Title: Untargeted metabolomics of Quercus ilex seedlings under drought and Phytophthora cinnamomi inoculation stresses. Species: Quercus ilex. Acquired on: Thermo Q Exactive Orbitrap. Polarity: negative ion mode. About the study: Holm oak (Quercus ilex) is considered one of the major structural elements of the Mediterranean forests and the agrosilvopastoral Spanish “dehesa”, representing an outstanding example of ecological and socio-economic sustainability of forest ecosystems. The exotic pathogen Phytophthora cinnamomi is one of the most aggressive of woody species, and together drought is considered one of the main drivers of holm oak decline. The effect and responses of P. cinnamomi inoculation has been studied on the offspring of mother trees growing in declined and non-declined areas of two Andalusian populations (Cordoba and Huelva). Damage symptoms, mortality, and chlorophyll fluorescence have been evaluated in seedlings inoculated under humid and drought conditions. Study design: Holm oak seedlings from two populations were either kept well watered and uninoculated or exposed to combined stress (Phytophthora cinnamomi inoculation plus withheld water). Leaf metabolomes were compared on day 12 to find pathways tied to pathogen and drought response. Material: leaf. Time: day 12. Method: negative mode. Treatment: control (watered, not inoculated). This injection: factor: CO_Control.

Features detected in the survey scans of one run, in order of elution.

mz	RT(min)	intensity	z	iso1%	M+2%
213.0014	0.71	7.9e5	-	-	-
451.0897	0.72	8.4e5	-	-	-
343.0668	0.72	2.5e6	1	20	-
85.0293	0.72	9.6e5	-	-	-
253.0928	0.73	4.2e6	-	-	-
319.0649	0.73	1.5e6	1	15	-
349.0538	0.73	6.7e6	-	-	-
78.9590	0.73	5.3e6	-	-	-
113.0242	0.74	2.1e6	-	-	-
330.1193	0.74	1.1e6	-	-	-
371.0358	0.74	8.2e5	-	-	-
112.9817	0.75	2.1e6	-	-	-
275.0384	0.75	1.9e6	-	-	-
259.0222	0.75	1.8e6	-	-	-
536.0698	0.75	8.7e5	2	61	-
173.0818	0.75	9.8e5	-	-	-
128.0352	0.76	6.3e6	1	6	-
160.0614	0.76	2.4e6	1	7	-
112.9816	0.76	2.2e6	-	-	-
142.9749	0.76	2.0e6	-	-	-
391.0307	0.76	1.2e6	2	39	-
115.0035	0.76	4.7e6	1	6	-
133.0505	0.76	3.4e6	1	5	-
329.0876	0.76	1.7e6	-	-	-
283.1033	0.76	1.5e6	-	-	-
175.0247	0.76	9.0e5	-	-	-
593.1299	0.76	8.7e5	1	42	-
295.1032	0.77	6.1e6	1	13	3
187.0247	0.77	3.2e6	-	-	-
243.0620	0.77	1.8e6	1	11	-
327.1295	0.77	1.1e6	-	-	-
532.0491	0.77	4.5e6	2	54	-
289.0677	0.77	1.3e6	1	15	-
457.0516	0.77	9.6e5	2	39	-
315.0356	0.77	8.0e5	-	-	-
393.0806	0.78	1.2e6	-	-	-
341.0388	0.78	9.4e5	-	-	-
142.0508	0.79	1.2e6	-	-	-
533.0521	0.79	9.6e5	-	-	-
73.0294	0.79	8.1e5	-	-	-
126.9358	0.80	4.0e6	-	-	-
128.9329	0.80	2.9e6	-	-	-
112.9819	0.80	2.6e6	-	-	-
82.9461	0.80	1.0e6	-	-	-
212.9805	0.80	9.9e5	-	-	-
78.9590	0.81	6.1e6	-	-	-
236.9780	0.81	1.8e6	-	-	-
214.9962	0.81	1.7e6	-	-	-
112.9822	0.82	1.9e6	-	-	-
78.9590	0.84	6.0e6	-	-	-
98.9738	0.84	7.9e5	-	-	-
112.9814	0.85	2.2e6	-	-	-
142.9750	0.85	2.0e6	-	-	-
114.9339	0.85	9.0e5	-	-	-
176.9359	0.86	4.9e6	-	-	-
89.0244	0.86	2.2e6	-	-	-
117.9286	0.86	1.9e6	-	-	-
78.9590	0.88	6.0e6	-	-	-
142.9750	0.89	2.2e6	-	-	-
292.9235	0.89	8.0e5	-	-	-
89.0244	0.92	2.1e6	-	-	-
112.9816	0.95	2.3e6	-	-	-
91.0036	0.96	7.5e6	-	-	-
142.9750	0.96	2.1e6	-	-	-
112.9823	0.98	2.3e6	-	-	-
89.0244	0.98	1.9e6	-	-	-
96.9601	0.99	4.9e6	-	-	-
100.9335	1.02	2.3e6	-	-	-
75.0087	1.05	1.0e6	-	-	-
112.9818	1.06	2.2e6	-	-	-
166.9985	1.06	8.6e5	-	-	-
142.9750	1.07	2.0e6	-	-	-
89.0244	1.07	1.7e6	-	-	-
91.0036	1.12	7.7e6	-	-	-
142.9750	1.15	2.0e6	-	-	-
112.9817	1.15	2.2e6	-	-	-
89.0244	1.15	1.6e6	-	-	-
314.9052	1.16	1.5e6	-	-	-
78.9590	1.17	5.9e6	-	-	-
154.9282	1.17	8.0e5	-	-	-
112.9818	1.17	2.6e6	-	-	-
133.0505	1.18	4.4e6	-	-	-
112.9818	1.20	2.7e6	-	-	-
142.9749	1.20	2.1e6	-	-	-
78.9590	1.22	5.9e6	-	-	-
142.9749	1.23	2.1e6	-	-	-
170.0175	1.24	2.0e6	-	-	-
266.9911	1.27	1.2e6	-	-	-
142.9750	1.28	2.0e6	-	-	-
78.9590	1.29	5.8e6	-	-	-
112.9821	1.29	2.4e6	-	-	-
89.0244	1.29	1.6e6	-	-	-
78.9590	1.33	5.8e6	-	-	-
113.9888	1.35	6.6e6	-	-	-
133.0505	1.35	4.2e6	-	-	-
75.0087	1.36	9.4e5	-	-	-
78.9590	1.37	5.4e6	-	-	-
550.0310	1.40	7.6e6	2	52	-
200.0564	1.40	3.5e6	1	10	-
561.0219	1.41	8.2e5	-	-	-
